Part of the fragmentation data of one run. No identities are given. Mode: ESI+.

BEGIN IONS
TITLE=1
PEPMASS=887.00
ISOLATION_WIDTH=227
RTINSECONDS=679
210.1492 100
112.8959 88
209.1652 61
89.0659 52
100.1156 51
128.9537 48
96.9253 43
199.1331 34
114.8933 34
87.0502 22
80.9553 21
679.5129 20
144.9277 20
164.9209 19
149.0600 18
139.9149 17
336.2284 17
326.2807 16
182.1543 16
147.0031 16
98.9224 15
133.0861 14
END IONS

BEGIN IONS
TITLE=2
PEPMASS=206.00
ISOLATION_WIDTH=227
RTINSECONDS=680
100.1156 100
107.0505 35
55.0546 20
59.0607 11
83.0931 9
95.0536 9
91.0595 8
149.0235 8
59.0495 6
65.0388 6
101.1179 6
51.0234 6
79.0591 5
53.0390 5
81.0773 5
67.0544 5
69.0701 4
95.0899 4
105.0348 4
57.0702 4
77.0410 3
105.0712 3
END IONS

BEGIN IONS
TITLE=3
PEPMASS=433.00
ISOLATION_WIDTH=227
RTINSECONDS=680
55.0546 100
100.1155 89
83.0931 29
210.1490 28
182.1542 19
111.0441 16
343.3067 14
227.1755 14
82.0726 12
83.0567 11
100.0792 10
213.1781 8
242.1752 7
110.0602 6
369.2389 6
59.0495 6
101.1179 6
337.2121 5
98.0999 5
56.0579 5
228.1596 5
57.0702 5
END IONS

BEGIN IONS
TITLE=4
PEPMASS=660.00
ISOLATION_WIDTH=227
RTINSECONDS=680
100.1156 100
182.1542 49
210.1490 33
209.1651 21
83.0931 15
111.0442 12
128.0707 12
55.0546 11
139.0867 8
101.1179 6
140.0708 6
226.1916 6
100.0792 6
183.1576 5
110.0602 4
211.1526 4
127.0867 3
112.0758 3
126.0914 3
59.0495 3
627.4331 2
227.1756 2
END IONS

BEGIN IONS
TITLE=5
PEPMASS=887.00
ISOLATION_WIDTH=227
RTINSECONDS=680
112.8959 100
210.1493 98
209.1653 62
89.0659 56
128.9537 54
100.1157 47
96.9253 46
199.1332 42
114.8933 42
149.0600 25
80.9554 24
87.0502 23
679.5126 23
144.9278 22
164.9209 20
800.4648 19
98.9224 16
139.9149 16
182.1544 16
133.0862 15
326.2805 15
147.0031 14
END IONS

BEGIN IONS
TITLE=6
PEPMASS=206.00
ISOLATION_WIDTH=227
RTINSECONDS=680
100.1156 100
107.0505 43
55.0546 20
149.0235 10
59.0607 10
83.0931 8
95.0536 8
91.0595 8
59.0495 7
65.0388 6
101.1179 6
53.0390 5
51.0233 5
79.0591 5
67.0544 5
81.0773 5
69.0700 4
95.0900 4
57.0702 4
105.0712 4
105.0349 4
77.0410 3
END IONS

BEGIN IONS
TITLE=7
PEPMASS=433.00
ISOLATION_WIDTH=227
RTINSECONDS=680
55.0546 100
100.1156 94
83.0931 31
210.1490 28
182.1542 20
111.0442 15
343.3071 14
227.1755 14
82.0726 13
100.0792 11
83.0567 11
213.1781 9
209.1650 6
337.2122 6
59.0495 6
369.2386 6
242.1752 5
98.0998 5
110.0602 5
101.1178 5
56.0579 5
163.6438 5
END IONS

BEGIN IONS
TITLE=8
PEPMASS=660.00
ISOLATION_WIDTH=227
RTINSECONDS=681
100.1156 100
182.1542 52
210.1491 33
209.1651 21
83.0931 15
111.0442 13
128.0707 13
55.0546 12
139.0867 8
101.1179 7
226.1916 6
140.0708 6
183.1576 6
100.0792 6
211.1525 5
110.0602 4
112.0758 4
127.0867 3
126.0915 3
192.1384 3
627.4337 2
59.0495 2
END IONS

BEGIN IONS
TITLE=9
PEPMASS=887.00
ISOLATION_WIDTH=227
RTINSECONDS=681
112.8959 100
210.1493 83
89.0659 57
209.1652 52
128.9537 50
96.9253 46
100.1157 42
199.1332 41
114.8933 38
80.9554 24
87.0502 23
149.0601 21
144.9278 20
164.9209 19
679.5126 18
98.9225 16
800.4643 15
147.0031 15
139.9150 15
182.1544 15
133.0862 14
73.0285 13
END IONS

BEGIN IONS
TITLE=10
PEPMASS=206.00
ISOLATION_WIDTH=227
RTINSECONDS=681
100.1156 100
107.0505 34
55.0546 19
149.0235 15
59.0607 10
95.0536 9
83.0931 8
91.0595 8
59.0495 8
101.1179 6
65.0388 6
81.0774 5
51.0234 5
67.0544 5
53.0390 5
79.0591 4
105.0712 4
69.0700 4
95.0899 4
93.0742 3
57.0702 3
77.0410 3
END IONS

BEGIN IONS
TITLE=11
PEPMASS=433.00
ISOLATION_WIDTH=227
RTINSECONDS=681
55.0546 100
100.1156 90
210.1491 28
83.0931 27
182.1543 19
227.1757 15
111.0442 14
343.3070 14
82.0727 13
100.0792 11
83.0568 10
213.1782 8
209.1651 7
101.1179 7
242.1751 6
369.2385 6
59.0495 5
57.0702 5
228.1599 5
337.2119 5
110.0602 5
128.0706 4
END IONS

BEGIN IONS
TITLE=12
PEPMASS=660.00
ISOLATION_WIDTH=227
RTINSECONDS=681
100.1156 100
182.1542 49
210.1491 33
209.1651 21
83.0931 14
111.0442 13
128.0707 12
55.0546 10
139.0867 7
101.1179 7
183.1576 6
100.0792 6
226.1916 6
140.0708 5
211.1526 4
110.0602 4
112.0758 4
127.0868 3
59.0495 3
627.4341 3
227.1757 3
126.0915 2
END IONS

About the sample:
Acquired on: Q Exactive HF-X
Run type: blank
Method: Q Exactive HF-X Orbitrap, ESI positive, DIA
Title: MCOH LC-Orbitrap HRMS ESI+ POC Dataset
